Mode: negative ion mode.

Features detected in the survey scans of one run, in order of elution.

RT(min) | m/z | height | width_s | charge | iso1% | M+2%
4.15 | 431.187 | 2.5e1 | 5 | - | - | -
4.15 | 433.201 | 2.3e1 | 4 | - | - | -
4.15 | 231.065 | 1.0e1 | 6 | - | - | -
4.17 | 460.130 | 5.1e1 | 4 | - | - | -
4.17 | 1359.343 | 3.4e1 | 3 | - | - | -
4.17 | 223.063 | 3.0e1 | 4 | - | - | -
4.17 | 206.976 | 1.6e1 | 3 | - | - | -
4.17 | 568.131 | 8.1e0 | 5 | - | - | -
4.19 | 551.180 | 3.8e1 | 5 | - | - | -
4.19 | 307.101 | 1.6e1 | 3 | - | - | -
4.19 | 128.038 | 9.3e0 | 4 | - | - | -
4.19 | 402.084 | 5.7e1 | 3 | - | - | -
4.19 | 755.213 | 4.2e1 | 4 | - | - | -
4.19 | 390.122 | 9.1e0 | 4 | - | - | -
4.20 | 533.168 | 4.1e1 | 6 | - | - | -
4.20 | 115.006 | 1.5e1 | 3 | - | - | -
4.21 | 163.041 | 2.7e1 | 4 | - | - | -
4.21 | 133.013 | 2.1e1 | 4 | - | - | -
4.21 | 149.023 | 1.6e1 | 5 | - | - | -
4.21 | 422.962 | 1.0e1 | 5 | - | - | -
4.22 | 137.013 | 4.2e1 | 6 | - | - | -
4.22 | 207.031 | 1.4e1 | 4 | - | - | -
4.23 | 162.983 | 1.3e1 | 5 | - | - | -
4.23 | 115.921 | 1.3e1 | 8 | - | - | -
4.24 | 747.251 | 1.6e1 | 6 | - | - | -
4.24 | 146.939 | 1.3e1 | 9 | - | - | -
4.25 | 551.173 | 2.6e1 | 4 | - | - | -
4.25 | 785.112 | 6.1e0 | 3 | - | - | -
4.26 | 390.116 | 2.1e1 | 4 | - | - | -
4.26 | 519.166 | 1.9e1 | 4 | - | - | -
4.27 | 647.077 | 3.6e1 | 4 | - | - | -
4.27 | 695.077 | 2.7e1 | 4 | - | - | -
4.27 | 597.176 | 2.2e1 | 4 | - | - | -
4.27 | 1187.299 | 2.1e1 | 2 | - | - | -
4.27 | 385.118 | 2.1e1 | 8 | - | - | -
4.28 | 700.082 | 1.3e1 | 2 | - | - | -
4.28 | 193.056 | 1.1e1 | 3 | - | - | -
4.28 | 100.932 | 9.1e0 | 15 | - | - | -
4.28 | 363.088 | 6.1e0 | 4 | - | - | -
4.29 | 825.241 | 2.6e1 | 3 | - | - | -
4.29 | 501.007 | 2.4e1 | 4 | - | - | -
4.29 | 183.016 | 1.5e1 | 3 | - | - | -
4.29 | 817.286 | 4.1e0 | 5 | - | - | -
4.30 | 697.136 | 4.5e1 | 3 | - | - | -
4.30 | 101.024 | 3.9e1 | 3 | - | - | -
4.30 | 161.045 | 3.1e1 | 4 | - | - | -
4.30 | 113.026 | 2.3e1 | 3 | - | - | -
4.30 | 376.039 | 1.7e1 | 3 | - | - | -
4.30 | 602.140 | 1.4e1 | 3 | - | - | -
4.30 | 337.043 | 1.3e1 | 3 | - | - | -
4.30 | 479.970 | 1.3e1 | 3 | - | - | -
4.30 | 611.142 | 1.4e1 | 2 | - | - | -
4.30 | 826.220 | 9.1e0 | 4 | - | - | -
4.31 | 112.988 | 9.1e0 | 5 | - | - | -
4.34 | 534.130 | 9.6e0 | 4 | - | - | -
4.35 | 518.167 | 5.4e1 | 3 | - | - | -
4.35 | 267.089 | 1.9e1 | 3 | - | - | -
4.36 | 137.010 | 5.2e1 | 52 | - | - | -
4.36 | 513.207 | 4.6e1 | 3 | - | - | -
4.36 | 103.925 | 1.2e1 | 4 | - | - | -
4.36 | 901.257 | 2.4e1 | 3 | - | - | -
4.36 | 791.243 | 7.9e0 | 4 | - | - | -
4.38 | 825.232 | 2.6e1 | 3 | - | - | -
4.38 | 183.017 | 1.8e1 | 6 | - | - | -
4.39 | 431.189 | 5.6e1 | 3 | - | - | -
4.39 | 134.990 | 1.3e1 | 10 | - | - | -
4.39 | 103.918 | 1.2e1 | 4 | - | - | -
4.39 | 145.928 | 8.1e0 | 4 | - | - | -
4.40 | 530.106 | 5.3e1 | 2 | - | - | -
4.40 | 449.141 | 2.6e1 | 3 | - | - | -
4.41 | 485.116 | 2.4e1 | 4 | - | - | -
4.41 | 161.046 | 8.1e0 | 4 | - | - | -
4.41 | 203.109 | 1.9e1 | 3 | - | - | -
4.41 | 725.204 | 1.3e1 | 3 | - | - | -
4.41 | 190.925 | 8.6e0 | 10 | - | - | -
4.41 | 180.841 | 5.1e0 | 3 | - | - | -
4.42 | 103.922 | 1.4e1 | 6 | - | - | -
4.42 | 784.161 | 8.1e0 | 4 | - | - | -
4.44 | 521.195 | 6.0e1 | 3 | - | - | -
4.45 | 329.134 | 2.9e1 | 4 | - | - | -
4.45 | 981.220 | 4.1e0 | 5 | - | - | -
4.46 | 116.930 | 4.6e1 | 40 | - | - | -
4.46 | 145.928 | 7.1e0 | 4 | - | - | -
4.47 | 812.317 | 1.4e1 | 5 | - | - | -
4.47 | 514.183 | 1.1e1 | 5 | - | - | -
4.47 | 174.875 | 7.2e0 | 4 | - | - | -
4.47 | 672.234 | 4.1e0 | 4 | - | - | -
4.47 | 617.268 | 3.5e1 | 3 | - | - | -
4.47 | 618.259 | 1.7e1 | 5 | - | - | -
4.47 | 631.236 | 1.5e1 | 4 | - | - | -
4.47 | 811.285 | 1.4e1 | 3 | - | - | -
4.47 | 827.308 | 1.2e1 | 7 | - | - | -
4.48 | 829.297 | 4.7e1 | 2 | - | - | -
4.49 | 727.203 | 2.5e1 | 4 | - | - | -
4.50 | 567.206 | 9.1e0 | 5 | - | - | -
4.52 | 529.970 | 4.2e1 | 4 | - | - | -
4.52 | 777.267 | 2.1e1 | 4 | - | - | -
4.52 | 476.212 | 8.9e0 | 4 | - | - | -
4.53 | 1008.044 | 6.1e1 | 4 | - | - | -
4.53 | 511.050 | 3.8e1 | 5 | - | - | -
